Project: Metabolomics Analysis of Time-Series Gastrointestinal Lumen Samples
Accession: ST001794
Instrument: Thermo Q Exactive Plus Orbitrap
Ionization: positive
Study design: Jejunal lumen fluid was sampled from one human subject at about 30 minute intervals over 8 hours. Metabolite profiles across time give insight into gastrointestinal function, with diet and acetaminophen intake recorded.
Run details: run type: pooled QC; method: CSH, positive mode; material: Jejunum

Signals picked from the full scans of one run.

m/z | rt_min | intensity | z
214.0363 | 0.08 | 4.1e5 | -
142.0044 | 0.08 | 2.5e5 | -
135.1021 | 0.10 | 5.0e5 | -
214.0306 | 0.16 | 4.0e5 | -
214.0714 | 0.17 | 2.5e5 | -
139.1235 | 0.19 | 5.9e5 | -
135.1021 | 0.22 | 5.0e5 | -
142.0044 | 0.26 | 2.6e5 | -
214.1131 | 0.26 | 1.4e5 | -
135.1021 | 0.29 | 5.2e5 | 1
214.1095 | 0.30 | 1.7e5 | -
196.1599 | 0.31 | 1.4e5 | -
214.1488 | 0.32 | 4.8e5 | -
214.0306 | 0.32 | 4.2e5 | -
474.2203 | 0.38 | 9.1e5 | -
180.0874 | 0.38 | 8.3e5 | -
198.0982 | 0.38 | 8.0e5 | -
225.2102 | 0.38 | 7.0e5 | -
183.0870 | 0.38 | 6.7e5 | -
163.0607 | 0.38 | 6.1e5 | -
239.2258 | 0.38 | 6.1e5 | -
145.0501 | 0.38 | 5.3e5 | -
211.1945 | 0.38 | 4.1e5 | -
127.0395 | 0.38 | 3.6e5 | -
342.1411 | 0.38 | 3.4e5 | -
204.0876 | 0.38 | 2.3e5 | -
177.0553 | 0.38 | 1.6e5 | -
276.1453 | 0.39 | 9.3e5 | -
182.0820 | 0.39 | 9.2e5 | -
480.2798 | 0.39 | 8.7e5 | -
464.2851 | 0.39 | 8.4e5 | -
347.0964 | 0.39 | 7.3e5 | -
215.1397 | 0.39 | 7.2e5 | -
517.3329 | 0.39 | 6.9e5 | -
314.1725 | 0.39 | 6.5e5 | -
462.2691 | 0.39 | 5.4e5 | -
166.0731 | 0.39 | 5.1e5 | -
439.1438 | 0.39 | 5.1e5 | -
328.1405 | 0.39 | 4.9e5 | -
236.1685 | 0.39 | 4.6e5 | -
154.1232 | 0.39 | 4.4e5 | -
482.2958 | 0.39 | 3.9e5 | -
271.0753 | 0.39 | 3.6e5 | -
381.0812 | 0.39 | 3.0e5 | -
331.1878 | 0.39 | 2.9e5 | -
528.3008 | 0.39 | 2.8e5 | -
147.0770 | 0.39 | 2.8e5 | -
163.0395 | 0.39 | 2.8e5 | -
258.0991 | 0.39 | 2.7e5 | -
289.1772 | 0.39 | 2.4e5 | -
425.1935 | 0.39 | 2.4e5 | -
230.1035 | 0.39 | 2.1e5 | -
160.0975 | 0.39 | 2.0e5 | -
260.1617 | 0.39 | 2.0e5 | -
316.1391 | 0.39 | 2.0e5 | -
479.1204 | 0.39 | 1.9e5 | -
271.1663 | 0.39 | 1.9e5 | -
393.2251 | 0.39 | 1.8e5 | -
369.1188 | 0.39 | 1.7e5 | -
257.1142 | 0.39 | 1.6e5 | -
242.1032 | 0.39 | 1.5e5 | -
245.0754 | 0.39 | 9.9e5 | -
213.1246 | 0.39 | 9.2e5 | -
423.0658 | 0.39 | 6.2e5 | -
144.1025 | 0.39 | 5.8e5 | -
629.3666 | 0.39 | 4.5e5 | -
317.0857 | 0.39 | 4.5e5 | -
392.1335 | 0.39 | 4.3e5 | -
391.1025 | 0.39 | 3.8e5 | -
412.2110 | 0.39 | 3.6e5 | -
269.1145 | 0.39 | 2.6e5 | -
350.2555 | 0.39 | 2.3e5 | -
355.1026 | 0.39 | 2.3e5 | -
165.0553 | 0.39 | 2.1e5 | -
425.0628 | 0.39 | 1.6e5 | -
275.0930 | 0.39 | 1.5e5 | -
246.2439 | 0.39 | 1.4e5 | -
289.0923 | 0.39 | 1.4e5 | -
219.0847 | 0.40 | 1.1e6 | -
189.0742 | 0.40 | 8.1e5 | -
296.1706 | 0.40 | 6.5e5 | -
187.0696 | 0.40 | 5.3e5 | -
275.1112 | 0.40 | 4.8e5 | -
352.2337 | 0.40 | 4.3e5 | -
323.1705 | 0.40 | 4.0e5 | -
231.0851 | 0.40 | 3.8e5 | -
259.0803 | 0.40 | 3.6e5 | -
293.1604 | 0.40 | 3.6e5 | -
187.1084 | 0.40 | 2.8e5 | -
225.0970 | 0.40 | 2.6e5 | -
409.1850 | 0.40 | 2.5e5 | -
301.1197 | 0.40 | 2.0e5 | -
252.0855 | 0.40 | 1.8e5 | -
261.0594 | 0.40 | 1.7e5 | -
219.1348 | 0.40 | 1.5e5 | -
468.2515 | 0.40 | 1.5e5 | -
243.1349 | 0.40 | 1.4e5 | -
261.1320 | 0.41 | 8.9e5 | -
241.2046 | 0.41 | 8.5e5 | -
188.0714 | 0.41 | 7.6e5 | -
176.0666 | 0.41 | 7.4e5 | -
139.1235 | 0.41 | 5.6e5 | -
218.1523 | 0.41 | 5.3e5 | -
150.1131 | 0.41 | 4.9e5 | -
139.0507 | 0.41 | 4.2e5 | -
199.1085 | 0.41 | 4.2e5 | -
430.9154 | 0.41 | 4.1e5 | -
134.1181 | 0.41 | 3.6e5 | -
164.1287 | 0.41 | 3.6e5 | -
166.1081 | 0.41 | 3.6e5 | -
160.1339 | 0.41 | 3.5e5 | -
219.0275 | 0.41 | 2.9e5 | -
344.2295 | 0.41 | 2.8e5 | -
157.0978 | 0.41 | 2.8e5 | -
267.1328 | 0.41 | 2.6e5 | -
266.1398 | 0.41 | 2.4e5 | -
210.0512 | 0.41 | 2.3e5 | -
220.1681 | 0.41 | 2.3e5 | -
388.2556 | 0.41 | 2.2e5 | -
279.1353 | 0.41 | 2.1e5 | -
476.3087 | 0.41 | 2.1e5 | -
432.2823 | 0.41 | 2.0e5 | -
254.1620 | 0.41 | 2.0e5 | -
232.1552 | 0.41 | 1.9e5 | -
326.1703 | 0.41 | 1.8e5 | -
171.1135 | 0.41 | 1.8e5 | -
233.1508 | 0.41 | 1.6e5 | -
229.1191 | 0.41 | 1.4e5 | -
323.1015 | 0.41 | 1.4e5 | -
230.1761 | 0.42 | 7.1e5 | -
256.1765 | 0.42 | 6.1e5 | -
120.0813 | 0.42 | 5.0e5 | -
233.0795 | 0.42 | 5.0e5 | -
121.0401 | 0.42 | 4.3e5 | -
212.1501 | 0.42 | 3.7e5 | -
307.0705 | 0.42 | 3.7e5 | -
300.2030 | 0.42 | 3.6e5 | -
230.1188 | 0.42 | 3.6e5 | -
252.1583 | 0.42 | 3.5e5 | -
196.0979 | 0.42 | 3.2e5 | -
240.1814 | 0.42 | 2.9e5 | -
204.1029 | 0.42 | 2.6e5 | -
158.1182 | 0.42 | 2.5e5 | -
146.1181 | 0.42 | 2.4e5 | -
224.1289 | 0.42 | 2.4e5 | -
283.1762 | 0.42 | 2.3e5 | -
156.0427 | 0.42 | 2.2e5 | -
153.0664 | 0.42 | 2.1e5 | -
210.1497 | 0.42 | 2.1e5 | -
305.1614 | 0.42 | 2.1e5 | -
216.1027 | 0.42 | 1.9e5 | -
170.0818 | 0.42 | 1.9e5 | -
222.1135 | 0.42 | 1.9e5 | -
158.1546 | 0.42 | 1.8e5 | -
196.1558 | 0.42 | 1.8e5 | -
125.0714 | 0.42 | 1.8e5 | -
123.0558 | 0.42 | 1.7e5 | -
218.1396 | 0.42 | 1.5e5 | -
189.1242 | 0.42 | 1.4e5 | -
208.0976 | 0.42 | 1.4e5 | -
237.1241 | 0.42 | 1.4e5 | -
208.1552 | 0.42 | 1.4e5 | -
174.0532 | 0.42 | 9.0e5 | -
124.0762 | 0.42 | 5.6e5 | -
179.1186 | 0.42 | 5.1e5 | -
168.1237 | 0.42 | 3.9e5 | -
185.1292 | 0.42 | 3.6e5 | -
138.0919 | 0.42 | 2.7e5 | -
174.1496 | 0.42 | 2.4e5 | -
364.1971 | 0.42 | 1.9e5 | -
243.1839 | 0.42 | 1.8e5 | -
150.0920 | 0.42 | 1.7e5 | -
252.0467 | 0.42 | 1.6e5 | -
208.1335 | 0.42 | 1.5e5 | -
154.0752 | 0.42 | 1.4e5 | -
164.1077 | 0.42 | 1.4e5 | -
267.1117 | 0.43 | 7.7e5 | -
175.1197 | 0.43 | 4.4e5 | -
122.0969 | 0.43 | 2.6e5 | -
176.0713 | 0.43 | 2.2e5 | -
225.1107 | 0.44 | 5.0e5 | -
157.0841 | 0.44 | 4.0e5 | -
226.1427 | 0.44 | 3.9e5 | -
560.2658 | 0.44 | 3.7e5 | -
188.1077 | 0.44 | 2.1e5 | -
536.3284 | 0.44 | 1.9e5 | -
215.1260 | 0.45 | 6.7e5 | -
249.1585 | 0.45 | 6.3e5 | -
285.1112 | 0.45 | 3.9e5 | -
340.2607 | 0.45 | 3.8e5 | -
286.2023 | 0.45 | 3.5e5 | -
239.1188 | 0.45 | 3.2e5 | -
209.1158 | 0.45 | 2.9e5 | -
244.0978 | 0.45 | 2.7e5 | -
301.1636 | 0.45 | 2.5e5 | -
309.1491 | 0.45 | 2.2e5 | -
280.1537 | 0.45 | 2.1e5 | -
317.1590 | 0.45 | 2.0e5 | -
565.3732 | 0.45 | 2.0e5 | -
475.3273 | 0.45 | 2.0e5 | -
539.3253 | 0.45 | 1.9e5 | -
278.1974 | 0.45 | 1.9e5 | -
228.1604 | 0.45 | 1.9e5 | -
301.1537 | 0.45 | 1.8e5 | -
238.1431 | 0.45 | 1.6e5 | -
210.1708 | 0.45 | 1.6e5 | -
496.3112 | 0.45 | 1.6e5 | -
133.3294 | 0.45 | 1.5e5 | -
324.2271 | 0.45 | 1.5e5 | -
207.1390 | 0.45 | 1.4e5 | -
151.1124 | 0.45 | 9.9e5 | -
214.0810 | 0.45 | 9.2e5 | -
135.1021 | 0.45 | 8.7e5 | -
217.1919 | 0.45 | 7.2e5 | -
235.1814 | 0.45 | 6.7e5 | -
197.1293 | 0.45 | 6.6e5 | 1
211.1450 | 0.45 | 6.4e5 | -
170.1182 | 0.45 | 6.2e5 | -
210.1107 | 0.45 | 6.0e5 | -
181.0728 | 0.45 | 5.8e5 | -
193.1444 | 0.45 | 5.6e5 | -
198.1285 | 0.45 | 5.2e5 | -
279.1715 | 0.45 | 5.2e5 | -
186.1495 | 0.45 | 4.8e5 | -
352.2337 | 0.45 | 4.5e5 | -
155.1072 | 0.45 | 4.4e5 | -
490.2659 | 0.45 | 4.4e5 | -
200.0745 | 0.45 | 4.2e5 | -
385.1966 | 0.45 | 3.9e5 | -
308.1869 | 0.45 | 3.7e5 | -
563.3581 | 0.45 | 3.5e5 | 1
288.1819 | 0.45 | 3.1e5 | -
125.9867 | 0.45 | 2.9e5 | -
183.1024 | 0.45 | 2.9e5 | -
203.1397 | 0.45 | 2.9e5 | -
169.0865 | 0.45 | 2.7e5 | -
579.3538 | 0.45 | 2.7e5 | -
331.1876 | 0.45 | 2.5e5 | -
581.3689 | 0.45 | 2.4e5 | -
355.1744 | 0.45 | 2.3e5 | -
577.3373 | 0.45 | 2.2e5 | -
318.1826 | 0.45 | 2.1e5 | -
209.1657 | 0.45 | 2.1e5 | -
142.1233 | 0.45 | 2.1e5 | -
166.1233 | 0.45 | 2.0e5 | -
399.2009 | 0.45 | 1.9e5 | -
243.1713 | 0.45 | 1.9e5 | -
367.1300 | 0.45 | 1.9e5 | -
515.3180 | 0.45 | 1.9e5 | -
343.1745 | 0.45 | 1.7e5 | -
302.1974 | 0.45 | 1.7e5 | -
253.1921 | 0.45 | 1.7e5 | -
184.1340 | 0.45 | 1.7e5 | -
494.2958 | 0.45 | 1.7e5 | -
341.1586 | 0.45 | 1.7e5 | -
168.1390 | 0.45 | 1.7e5 | -
153.0916 | 0.45 | 1.7e5 | -
177.1029 | 0.45 | 1.6e5 | -
178.0869 | 0.45 | 1.6e5 | -
260.1508 | 0.45 | 1.6e5 | -
258.2076 | 0.45 | 1.5e5 | -
257.1871 | 0.45 | 1.5e5 | -
327.1802 | 0.45 | 1.4e5 | -
263.1402 | 0.46 | 7.5e5 | -
245.1870 | 0.46 | 7.0e5 | -
198.1497 | 0.46 | 5.2e5 | -
310.2025 | 0.46 | 5.0e5 | -
188.1288 | 0.46 | 4.6e5 | -
133.1017 | 0.46 | 4.2e5 | -
214.1451 | 0.46 | 4.0e5 | -
292.2130 | 0.46 | 3.7e5 | -
233.1868 | 0.46 | 3.4e5 | -
246.1710 | 0.46 | 3.3e5 | -
270.2187 | 0.46 | 3.2e5 | -
217.1552 | 0.46 | 3.1e5 | -
264.1820 | 0.46 | 2.8e5 | -
274.2136 | 0.46 | 2.8e5 | -
629.3662 | 0.46 | 2.4e5 | -
561.3400 | 0.46 | 2.2e5 | -
290.1612 | 0.46 | 2.0e5 | -
325.2500 | 0.46 | 2.0e5 | -
274.1661 | 0.46 | 1.7e5 | -
272.1505 | 0.46 | 1.6e5 | -
274.2025 | 0.46 | 1.6e5 | -
242.1762 | 0.46 | 1.6e5 | -
336.2392 | 0.47 | 4.4e5 | -
468.2837 | 0.47 | 3.9e5 | -
167.1073 | 0.47 | 2.9e5 | -
211.1339 | 0.47 | 2.2e5 | -
593.3342 | 0.47 | 2.2e5 | -
300.2183 | 0.47 | 1.9e5 | -
262.1659 | 0.47 | 1.7e5 | -
244.1554 | 0.47 | 1.7e5 | -
332.2083 | 0.47 | 1.4e5 | -
251.1863 | 0.48 | 7.9e5 | -
499.3221 | 0.48 | 7.3e5 | -
1021.5884 | 0.48 | 6.2e5 | 1
520.3320 | 0.48 | 5.3e5 | -
467.2827 | 0.48 | 4.5e5 | -
236.1687 | 0.48 | 4.3e5 | -
129.3306 | 0.48 | 4.2e5 | -
231.1713 | 0.48 | 4.0e5 | -
216.1603 | 0.48 | 3.8e5 | -
584.3453 | 0.48 | 3.5e5 | -
538.2547 | 0.48 | 3.4e5 | 1
304.2131 | 0.48 | 3.0e5 | -
129.3337 | 0.48 | 2.8e5 | -
358.2716 | 0.48 | 2.8e5 | -
595.3502 | 0.48 | 2.7e5 | -
142.0044 | 0.48 | 2.7e5 | -
366.2504 | 0.48 | 2.7e5 | -
531.3486 | 0.48 | 2.6e5 | -
288.2184 | 0.48 | 2.1e5 | -
290.1974 | 0.48 | 1.9e5 | -
171.1021 | 0.48 | 1.7e5 | -
299.1401 | 0.48 | 1.5e5 | -
591.3192 | 0.48 | 1.5e5 | -
275.2343 | 0.48 | 1.4e5 | -
193.1232 | 0.48 | 1.4e5 | -
354.2136 | 0.49 | 7.3e5 | -
544.2706 | 0.49 | 5.8e5 | -
212.1656 | 0.49 | 5.3e5 | -
333.1458 | 0.49 | 4.6e5 | -
556.3327 | 0.49 | 4.2e5 | -
245.2234 | 0.49 | 3.7e5 | -
186.2224 | 0.49 | 3.5e5 | -
318.1926 | 0.49 | 3.2e5 | -
312.2182 | 0.49 | 2.7e5 | -
567.3476 | 0.49 | 2.6e5 | -
318.2286 | 0.49 | 2.5e5 | -
316.2131 | 0.49 | 2.5e5 | -
1043.5680 | 0.49 | 2.3e5 | -
248.1502 | 0.49 | 2.2e5 | -
211.0963 | 0.49 | 1.9e5 | -
300.1818 | 0.49 | 1.8e5 | -
330.2290 | 0.49 | 1.7e5 | -
276.1817 | 0.49 | 1.5e5 | -
347.1614 | 0.49 | 9.5e5 | -
320.2080 | 0.49 | 5.3e5 | -
149.0603 | 0.49 | 5.0e5 | -
311.1478 | 0.49 | 4.7e5 | -
125.0740 | 0.49 | 3.3e5 | -
397.3077 | 0.49 | 3.0e5 | -
350.2554 | 0.49 | 2.9e5 | -
362.2187 | 0.49 | 2.8e5 | -
274.1448 | 0.49 | 2.6e5 | -
346.2239 | 0.49 | 2.6e5 | -
125.0768 | 0.49 | 2.1e5 | -
209.1546 | 0.49 | 2.0e5 | -
332.2445 | 0.49 | 2.0e5 | -
183.1388 | 0.49 | 1.7e5 | -
509.3603 | 0.49 | 1.5e5 | -
292.1766 | 0.49 | 1.5e5 | -
156.0774 | 0.49 | 1.5e5 | -
225.1493 | 0.49 | 1.4e5 | -
362.2552 | 0.49 | 1.4e5 | -
651.3663 | 0.49 | 1.4e5 | -
540.3374 | 0.50 | 1.0e6 | -
495.3811 | 0.50 | 9.4e5 | -
522.3258 | 0.50 | 9.3e5 | -
558.3483 | 0.50 | 9.3e5 | -
315.1350 | 0.50 | 9.2e5 | 1
180.1753 | 0.50 | 7.4e5 | -
224.1865 | 0.50 | 6.4e5 | -
504.3166 | 0.50 | 6.1e5 | -
269.1758 | 0.50 | 5.3e5 | -
338.2339 | 0.50 | 5.0e5 | -
356.2446 | 0.50 | 4.8e5 | -
252.2180 | 0.50 | 3.6e5 | -
227.1650 | 0.50 | 2.9e5 | -
123.0809 | 0.50 | 2.4e5 | -
308.2081 | 0.50 | 2.3e5 | -
420.2608 | 0.50 | 1.9e5 | -
163.1487 | 0.50 | 1.7e5 | -
514.3222 | 0.50 | 1.4e5 | -
987.5992 | 0.51 | 1.0e6 | 1
524.3710 | 0.51 | 1.0e6 | -
280.2282 | 0.51 | 9.8e5 | -
214.1808 | 0.51 | 7.5e5 | -
497.3604 | 0.51 | 6.7e5 | -
937.6156 | 0.51 | 5.9e5 | -
402.2865 | 0.51 | 5.7e5 | -
120.8337 | 0.51 | 5.5e5 | -
567.4390 | 0.51 | 4.8e5 | -
299.2340 | 0.51 | 4.5e5 | -
1010.5847 | 0.51 | 4.2e5 | -
334.1873 | 0.51 | 4.0e5 | -
120.8364 | 0.51 | 3.5e5 | -
208.1704 | 0.51 | 3.3e5 | -
296.2596 | 0.51 | 2.4e5 | -
612.4248 | 0.51 | 2.2e5 | -
304.1773 | 0.51 | 5.6e5 | -
242.1551 | 0.51 | 5.6e5 | -
214.0322 | 0.51 | 4.8e5 | -
553.4237 | 0.51 | 4.4e5 | -
273.1245 | 0.51 | 4.2e5 | -
384.2760 | 0.51 | 4.2e5 | -
381.3126 | 0.51 | 3.4e5 | -
198.1775 | 0.51 | 2.5e5 | -
363.1562 | 0.51 | 1.5e5 | -
